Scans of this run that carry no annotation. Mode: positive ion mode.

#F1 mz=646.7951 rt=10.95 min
strong (>30%): 337.105 447.296 505.334 389.252 563.379 117.092 621.421 438.291 409.269 467.314 175.132 380.249 331.207
medium (5-30%): 525.353 174.072 232.114 496.330 467.811 203.092 215.146 351.224 261.136 554.373 155.079 496.834 233.174 622.423 186.124

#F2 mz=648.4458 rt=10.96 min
strong (>30%): 648.446
medium (5-30%): 337.106 447.293 563.376 389.253 621.420 505.337 467.311
weak (<5%): 380.247 117.091 438.289 232.115 175.134 496.336 203.095 409.267 175.068 313.200 174.073 338.111 371.240 409.770 525.349 365.149 233.175 496.833 554.375 564.378

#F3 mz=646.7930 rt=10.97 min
strong (>30%): 337.104 447.291 505.338 117.091 621.423 389.252 409.270 380.247 467.310 232.115 175.134 438.291 563.380 525.353
medium (5-30%): 157.122 438.789 203.091 174.072 233.175 186.125 496.334 331.210 351.227 564.380 155.078 313.198 554.375 506.339

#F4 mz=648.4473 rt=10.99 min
strong (>30%): 648.447
medium (5-30%): 337.105 447.293 505.336 621.419 563.382 438.292 389.251 117.093 409.267
weak (<5%): 496.334 467.313 380.247 338.110 203.092 525.349 467.811 232.114 313.198 175.072 233.173 371.239 157.120 175.135 247.046 331.209 186.124 157.104

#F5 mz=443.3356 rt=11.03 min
strong (>30%): 443.336
medium (5-30%): 389.172 179.067 259.034 315.096 333.107 277.043
weak (<5%): 149.060

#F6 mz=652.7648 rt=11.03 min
strong (>30%): 337.106
medium (5-30%): 649.109 649.450 338.109 649.786 249.064 232.113 174.073 447.294 481.240 261.137 563.384 597.315 307.103 175.133
weak (<5%): 365.147 247.051 505.331 309.102 289.096 203.095 539.278 175.072 648.782 652.767 337.056 209.034 155.077

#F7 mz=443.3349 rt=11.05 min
strong (>30%): 443.335
medium (5-30%): 389.173 315.097 179.069 333.107 259.033
weak (<5%): 287.106

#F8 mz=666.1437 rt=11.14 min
strong (>30%): 447.294 467.309 409.271 438.290 117.092 505.335 389.251 175.134 563.375 496.333 621.429 380.252 564.386 157.122 232.114 525.357 622.430 174.070 663.463 115.077 467.814 438.795 351.226 99.081 487.324 233.178 445.282 313.202

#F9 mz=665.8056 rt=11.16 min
strong (>30%): 447.294 505.336 621.419 389.253 438.286 563.380 409.273 380.246 175.135 467.311 496.330 525.354 186.123 331.209 117.091 261.135 233.174 371.238 622.422 203.092 409.765
medium (5-30%): 438.789 115.075 583.392 663.464 313.198 467.813 157.122

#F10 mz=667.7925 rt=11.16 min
strong (>30%): 667.793
medium (5-30%): 447.292 621.421 505.337 563.378 438.289 117.092 389.251 175.134 409.267 380.247 467.309
weak (<5%): 313.200 496.332 371.242 157.104 203.094 174.075 622.423 564.385 365.140 186.122 232.116 448.292 215.146 525.357 115.075 612.417

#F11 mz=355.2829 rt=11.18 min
strong (>30%): 355.281
medium (5-30%): 105.036 353.191 353.263

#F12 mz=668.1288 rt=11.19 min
strong (>30%): 668.128
medium (5-30%): 447.295 438.292 505.331 563.380 467.310 389.252 117.092 621.416 496.331 554.374 409.267 525.354 186.125 380.249 175.133 496.837 438.792 564.377 232.112 203.093 371.245
weak (<5%): 622.423 331.207 249.065 380.745 409.768 448.299

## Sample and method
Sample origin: Homo sapiens
Acquired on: maXis
Preparation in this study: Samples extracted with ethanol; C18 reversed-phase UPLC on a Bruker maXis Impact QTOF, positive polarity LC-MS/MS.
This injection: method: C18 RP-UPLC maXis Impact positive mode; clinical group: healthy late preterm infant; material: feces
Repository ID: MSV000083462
